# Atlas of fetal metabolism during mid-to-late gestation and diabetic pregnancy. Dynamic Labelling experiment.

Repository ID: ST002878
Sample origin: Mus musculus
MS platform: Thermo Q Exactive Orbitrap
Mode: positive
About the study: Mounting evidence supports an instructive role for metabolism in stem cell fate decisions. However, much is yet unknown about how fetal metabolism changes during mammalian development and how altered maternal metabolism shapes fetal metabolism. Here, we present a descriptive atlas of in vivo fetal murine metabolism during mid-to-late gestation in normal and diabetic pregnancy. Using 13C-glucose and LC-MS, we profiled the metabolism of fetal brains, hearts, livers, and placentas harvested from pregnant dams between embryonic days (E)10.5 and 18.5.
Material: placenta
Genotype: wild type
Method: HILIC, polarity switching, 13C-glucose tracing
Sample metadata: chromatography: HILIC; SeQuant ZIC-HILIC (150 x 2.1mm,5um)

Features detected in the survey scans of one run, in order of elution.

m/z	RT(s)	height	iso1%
360.995	593	1.7e4	-
596.185	593	1.6e4	-
219.134	593	1.6e4	-
732.793	593	1.5e4	-
112.116	593	1.5e4	-
595.935	593	1.4e4	-
976.388	593	1.4e4	-
140.011	593	1.3e4	-
799.410	593	1.0e4	-
676.193	593	9.6e3	-
676.270	593	9.6e3	-
976.610	593	6.2e3	-
294.206	593	5.8e3	-
290.145	596	7.5e4	-
664.784	596	6.6e4	67
798.955	596	6.6e4	-
206.152	596	6.3e4	24
243.074	596	4.9e4	-
732.543	596	4.3e4	-
732.459	596	4.2e4	-
810.413	596	3.9e4	-
878.650	596	2.4e4	-
878.849	596	2.2e4	-
798.681	596	2.1e4	-
810.777	596	2.1e4	-
265.056	596	2.0e4	-
798.589	596	1.5e4	-
810.869	596	1.5e4	-
879.052	596	1.4e4	-
145.097	596	1.4e4	-
794.410	596	1.2e4	78
595.810	596	8.6e3	-
354.035	596	8.4e3	-
976.498	596	7.4e3	-
112.118	596	6.9e3	-
304.161	600	9.4e4	-
744.081	600	7.0e4	-
810.595	600	4.0e4	-
851.261	600	3.0e4	-
810.686	600	2.3e4	-
